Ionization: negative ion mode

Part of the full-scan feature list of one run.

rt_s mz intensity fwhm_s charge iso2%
834 156.896 1.9e1 13 - -
835 178.852 1.6e1 11 - -
835 154.944 7.1e0 9 - -
835 381.234 6.1e0 11 - -
835 145.977 4.1e0 12 - -
836 117.930 1.8e1 20 - -
836 187.890 7.1e0 8 - -
837 353.198 6.1e0 15 - -
837 163.886 5.1e0 10 - -
838 176.853 1.5e1 7 - -
838 125.932 6.1e0 7 - -
839 142.881 1.6e1 7 - -
839 113.926 7.1e0 6 - -
839 127.933 6.1e0 4 - -
840 161.896 1.9e1 10 - -
840 158.899 1.9e1 16 - -
840 174.864 1.4e1 17 - -
840 101.969 5.1e0 7 - -
841 199.850 9.1e0 13 - -
841 262.823 5.1e0 10 - -
841 129.935 5.1e0 20 - -
842 118.927 1.4e1 8 - -
842 429.290 7.1e0 8 - -
843 122.972 1.9e1 9 - -
843 140.902 7.1e0 5 - -
843 265.145 5.1e0 6 - -
843 127.929 3.0e0 5 - -
845 757.455 9.1e0 8 - -
845 125.926 7.1e0 6 - -
845 143.900 5.1e0 9 - -
846 123.905 6.1e0 18 - -
848 201.898 1.3e1 10 - -
848 637.165 6.1e0 9 - -
850 146.898 1.7e1 12 - -
851 159.896 1.8e1 28 - -
851 144.925 1.0e1 7 - -
851 309.189 6.1e0 9 - -
851 184.889 4.1e0 5 - -
852 485.289 2.1e1 8 - -
852 144.888 1.6e1 19 - -
854 713.186 1.6e1 16 - -
854 180.849 1.1e1 5 - -
854 169.879 9.1e0 7 - -
855 134.896 1.3e1 6 - -
855 176.844 8.1e0 8 - -
855 299.261 7.3e0 10 - -
855 198.903 7.1e0 11 - -
855 145.904 7.1e0 8 - -
855 154.944 7.1e0 13 - -
855 148.904 5.1e0 7 - -
856 101.971 5.1e0 9 - -
857 164.894 1.8e1 26 - -
857 161.891 1.5e1 8 - -
857 167.879 9.1e0 11 - -
857 240.867 7.7e0 7 - -
857 143.895 7.1e0 12 - -
858 140.903 7.1e0 6 - -
859 757.454 1.0e1 8 - -
859 201.891 8.1e0 14 - -
859 637.163 7.1e0 8 - -
859 148.900 6.1e0 6 - -
860 117.927 1.6e1 29 - -
860 102.936 8.1e0 9 - -
860 167.970 5.1e0 7 - -
860 129.935 4.1e0 17 - -
861 160.894 2.5e1 41 - -
861 164.899 1.8e1 7 - -
861 178.851 9.3e0 7 - -
861 202.894 8.1e0 12 - -
861 368.986 3.0e0 8 - -
862 154.950 7.1e0 6 - -
864 158.892 1.8e1 10 - -
865 857.524 3.0e0 8 - -
866 142.888 1.1e1 7 - -
868 198.896 1.2e1 14 - -
869 713.193 1.7e1 11 - -
869 125.932 7.1e0 10 - -
870 117.931 1.4e1 9 - -
870 199.854 1.3e1 7 - -
871 142.881 1.9e1 11 - -
871 102.935 1.1e1 4 - -
871 143.900 6.1e0 7 - -
872 169.880 1.0e1 16 - -
873 926.250 7.1e0 7 - -
873 123.911 7.1e0 9 - -
873 695.571 6.1e0 7 - -
873 102.963 5.3e0 8 - -
873 101.971 4.1e0 13 - -
875 176.851 1.8e1 14 - -
875 101.935 1.0e1 17 - -
875 802.590 9.1e0 7 - -
875 154.947 5.1e0 10 - -
876 134.895 1.8e1 19 - -
876 118.928 1.1e1 13 - -
876 148.898 4.1e0 5 - -
876 101.971 4.1e0 13 - -
877 143.897 9.1e0 11 - -
878 122.972 2.1e1 13 - -
878 158.890 1.3e1 8 - -
878 758.479 7.1e0 16 - -
881 159.898 1.7e1 10 - -
881 114.939 1.0e1 10 - -
881 180.838 1.0e1 11 - -
882 485.286 2.4e1 9 - -
882 178.946 8.8e0 7 - -
882 177.865 5.1e0 8 - -
884 136.899 1.3e1 11 - -
884 167.883 9.8e0 8 - -
887 164.893 1.5e1 4 - -
887 125.902 8.1e0 12 - -
888 134.894 2.0e1 7 - -
888 143.901 9.1e0 9 - -
890 136.893 1.1e1 11 - -
890 180.940 9.1e0 5 - -
892 260.816 1.2e1 8 - -
892 114.936 9.1e0 6 - -
893 174.864 1.2e1 46 - -
893 158.945 5.1e0 14 - -
894 198.896 1.5e1 12 - -
894 160.935 1.4e1 19 - -
896 178.846 1.8e1 7 - -
896 199.854 1.1e1 11 - -
897 113.931 9.1e0 7 - -
898 156.896 2.5e1 11 - -
898 802.569 1.1e1 19 - -
899 757.475 1.3e1 8 - -
899 637.168 1.1e1 15 - -
899 136.897 9.1e0 5 - -
900 102.935 9.9e0 15 - -
900 847.484 8.1e0 7 - -
900 501.141 5.7e0 9 - -
900 171.881 5.1e0 8 - -
900 742.505 5.1e0 6 - -
901 156.893 2.4e1 13 - -
901 101.936 1.2e1 10 - -
901 118.924 1.1e1 8 - -
901 397.228 9.1e0 7 - -
902 176.850 1.9e1 7 - -
902 353.212 1.8e1 10 - -
902 245.818 9.1e0 8 - -
903 144.892 1.8e1 11 - -
903 190.890 1.2e1 12 - -
904 260.810 2.2e1 11 - -
904 741.483 1.5e1 11 - -
904 238.867 1.5e1 12 - -
904 145.900 1.1e1 12 - -
904 368.985 4.8e0 13 - -
904 735.158 4.1e0 8 - -
905 308.783 9.1e0 9 - -
905 154.943 7.1e0 5 - -
907 926.242 2.0e1 21 - -
907 118.928 1.5e1 45 - -
907 180.848 1.3e1 12 - -
910 176.892 7.2e0 7 - -
911 485.281 2.2e1 26 - -
911 714.183 1.8e1 22 - -
912 847.504 5.7e0 7 - -
913 145.899 2.0e1 3 - -
913 262.817 1.8e1 18 - -
913 805.205 8.1e0 8 - -
914 143.903 1.7e1 8 - -
914 140.901 1.6e1 29 - -
916 114.938 1.7e1 29 - -
916 101.935 1.6e1 9 - -
916 256.821 1.6e1 12 - -
916 1002.271 1.2e1 6 - -
916 188.886 8.4e0 9 - -
917 302.785 8.1e0 7 - -
918 143.899 1.8e1 24 - -
918 242.865 1.2e1 6 - -
918 244.862 7.8e0 11 - -
919 198.899 9.1e0 6 - -
919 304.791 8.9e0 10 - -
920 242.871 9.7e0 6 - -
920 244.821 9.1e0 6 - -
921 123.904 1.6e1 30 - -
921 125.932 9.6e0 9 - -
922 167.878 1.5e1 27 - -
922 486.293 1.0e1 11 - -
923 176.849 1.9e1 24 - -
923 293.178 1.7e1 8 - -
923 637.161 1.2e1 7 - -
923 238.880 7.5e0 9 - -
924 236.870 1.1e1 18 - -
924 502.163 6.1e0 9 - -
925 715.186 1.3e1 10 - -
926 125.906 1.1e1 11 - -
926 1001.260 1.1e1 8 - -
926 425.118 7.1e0 8 - -
929 501.155 5.1e0 9 - -
930 325.184 1.9e1 12 - -
930 199.851 1.3e1 14 - -
931 125.901 1.2e1 33 - -
931 136.893 1.1e1 18 - -
931 821.541 8.1e0 7 - -
931 155.893 5.1e0 8 - -
932 262.821 1.7e1 10 - -
932 180.853 1.5e1 15 - -
933 261.824 1.0e1 11 - -
933 154.947 9.0e0 12 - -
934 140.904 1.6e1 19 - -
934 593.147 1.3e1 11 - -
935 145.900 1.4e1 17 - -
936 143.901 1.7e1 8 - -
936 258.818 1.4e1 12 - -
936 1002.271 1.0e1 15 - -
936 501.144 7.1e0 13 - -
937 714.191 2.3e1 26 - -
937 256.828 1.3e1 11 - -
937 134.864 7.1e0 12 - -
938 485.286 2.1e1 9 - -
938 100.967 1.8e1 19 - -
938 947.226 6.1e0 6 - -
939 188.891 7.1e0 7 - -
940 146.897 2.4e1 12 - -
940 261.816 7.1e0 10 - -
941 714.195 2.0e1 14 - -
941 114.936 1.8e1 34 - -
941 169.986 6.1e0 11 - -
943 101.937 2.2e1 17 - -
943 167.877 2.0e1 12 - -
943 140.901 1.6e1 20 - -
943 237.872 1.0e1 8 - -
943 425.105 8.1e0 18 - -
944 184.889 9.1e0 11 - -
947 161.895 2.4e1 27 - -
947 425.095 8.3e0 15 - -
948 216.851 1.9e1 7 - -
948 486.306 1.4e1 8 - -
948 102.939 9.1e0 8 - -
949 200.854 2.4e1 8 - -
949 167.880 1.5e1 26 - -
950 325.185 2.4e1 19 - -
950 169.881 1.7e1 17 - -
950 293.180 1.6e1 26 - -
950 260.821 1.4e1 12 - -
950 118.928 1.3e1 32 - -
950 125.931 1.3e1 22 - -
950 805.213 1.1e1 8 - -
950 1001.276 1.1e1 13 - -
951 123.905 1.6e1 9 - -
951 134.868 1.5e1 9 - -
952 164.897 2.4e1 14 - -
952 789.218 1.3e1 12 - -
953 236.820 9.1e0 7 - -
953 638.165 6.1e0 6 - -
955 142.887 1.8e1 14 - -
955 593.160 8.2e0 9 - -
955 188.884 5.1e0 6 - -
956 486.300 8.1e0 7 - -
957 927.239 1.4e1 8 - -
957 1001.276 1.1e1 13 - -
957 499.374 9.1e0 9 - -
957 168.989 7.1e0 8 - -
957 122.967 5.9e0 10 - -
957 132.921 5.1e0 6 - -
958 171.876 5.1e0 6 - -
958 280.781 4.1e0 8 - -
958 887.237 3.0e0 7 - -
960 725.444 1.4e1 8 - -
960 425.260 6.1e0 9 - -
960 709.571 4.1e0 13 - -
961 790.234 9.1e0 9 - -
963 245.818 1.1e1 11 - -
963 132.925 7.9e0 5 - -
963 198.858 6.8e0 11 - -
964 199.851 2.4e1 18 - -
964 425.106 1.3e1 7 - -
965 135.906 7.1e0 10 - -
966 355.161 8.1e0 10 - -
966 154.947 5.1e0 16 - -
966 185.868 3.0e0 8 - -
967 123.905 9.1e0 18 - -
967 382.711 5.1e0 9 - -
968 145.906 7.1e0 11 - -
968 148.903 6.6e0 10 - -
968 169.984 6.5e0 7 - -
968 769.178 4.1e0 6 - -
969 164.895 1.4e1 26 - -
969 1002.281 1.0e1 7 - -
969 501.127 8.1e0 8 - -
970 102.932 8.1e0 10 - -
971 425.118 8.1e0 9 - -
971 695.578 7.4e0 13 - -
971 259.822 6.8e0 8 - -
972 176.846 1.8e1 12 - -
973 146.895 1.9e1 6 - -
973 325.183 1.7e1 12 - -
973 125.900 8.6e0 13 - -
974 714.195 2.0e1 17 - -
974 180.844 1.7e1 21 - -
974 338.773 1.1e1 14 - -
975 167.881 1.3e1 8 - -
975 218.831 1.3e1 13 - -
975 243.823 1.0e1 17 - -
975 145.906 7.1e0 11 - -
975 294.182 6.1e0 13 - -
976 198.870 1.2e1 9 - -
976 198.833 4.3e0 12 - -
977 283.795 8.1e0 8 - -
977 638.158 7.1e0 12 - -
978 176.850 1.5e1 13 - -
978 425.369 1.3e1 7 - -
978 174.867 5.1e0 9 - -
980 425.377 1.0e1 8 - -
980 197.853 7.1e0 6 - -
981 325.191 2.2e1 19 - -
981 114.936 1.4e1 23 - -
981 169.879 1.3e1 9 - -
981 245.820 1.3e1 5 - -
981 242.825 7.1e0 10 - -
983 280.779 1.0e1 7 - -
983 667.526 8.7e0 7 - -
984 132.925 1.4e1 6 - -
984 397.228 8.5e0 11 - -
984 299.781 8.1e0 9 - -
985 144.893 2.0e1 7 - -
985 425.100 1.1e1 11 - -
985 116.838 4.1e0 8 - -
986 201.862 2.4e1 7 - -
986 806.206 4.1e0 9 - -
987 216.856 1.6e1 15 - -
987 118.920 5.4e0 9 - -
987 265.153 5.1e0 8 - -
987 148.899 4.1e0 17 - -
990 236.820 9.1e0 7 - -
990 300.791 5.1e0 10 - -
991 156.898 1.6e1 9 - -
991 353.198 3.0e0 7 - -
992 144.888 2.4e1 9 - -
992 180.844 9.1e0 15 - -
992 166.995 5.1e0 11 - -
992 145.898 4.1e0 11 - -
993 234.823 2.3e1 18 - -
993 384.708 1.9e1 24 - -
993 293.183 1.4e1 12 - -
993 399.696 9.1e0 7 - -
993 143.900 7.7e0 5 - -
993 132.927 7.1e0 5 - -
994 926.242 2.3e1 8 - -
995 283.783 1.5e1 7 - -
995 142.886 1.0e1 11 - -
996 240.833 7.7e0 5 - -
997 184.866 1.8e1 18 - -
997 399.706 1.3e1 10 - -
997 299.775 1.3e1 13 - -
997 715.187 9.0e0 7 - -
997 385.713 8.8e0 8 - -
998 160.893 1.7e1 20 - -
998 180.839 8.1e0 14 - -
999 198.863 1.4e1 23 - -
999 202.861 1.2e1 8 - -
999 164.897 8.1e0 5 - -
1000 713.187 2.4e1 8 - -
1003 178.843 1.6e1 14 - -
1003 714.181 1.5e1 16 - -
1003 222.850 6.1e0 8 - -
1005 184.862 1.8e1 9 - -
1005 144.881 1.6e1 11 - -
1005 218.825 8.1e0 8 - -
1005 236.818 7.1e0 7 - -
1006 190.891 5.8e0 8 - -
1007 169.880 1.3e1 22 - -
1007 243.830 6.1e0 10 - -
1008 168.990 4.1e0 11 - -
1009 162.894 1.6e1 24 - -
1009 167.881 1.3e1 5 - -
1009 501.135 1.3e1 11 - -
1009 159.896 1.0e1 9 - -
1010 114.938 9.1e0 7 - -
1011 182.988 2.3e1 10 - -
1011 1001.264 1.1e1 7 - -
1013 202.866 1.0e1 6 - -
1013 167.877 8.7e0 10 - -
1014 234.824 1.4e1 7 - -
1014 176.849 1.3e1 19 - -
1014 198.868 1.1e1 7 - -
1014 164.897 7.1e0 6 - -
1014 691.518 6.1e0 12 - -
1015 299.779 1.0e1 11 - -
1016 144.924 1.1e1 18 - -
1016 156.898 1.0e1 13 - -
1016 517.136 8.2e0 5 - -
1017 125.930 6.1e0 12 - -
1018 502.149 7.1e0 12 - -
1019 184.864 2.3e1 27 - -
1020 132.928 1.2e1 10 - -
1020 113.993 6.1e0 7 - -
1021 637.145 1.4e1 12 - -
1021 118.925 9.1e0 7 - -
1022 161.898 1.4e1 7 - -
1022 645.527 6.1e0 9 - -
1023 167.881 1.3e1 5 - -
1023 697.492 4.1e0 10 - -
1024 178.842 1.6e1 8 - -
1024 198.866 1.5e1 10 - -
1024 169.985 1.1e1 12 - -
1025 169.880 1.3e1 22 - -
1025 805.212 7.1e0 17 - -
1026 653.496 6.2e0 8 - -
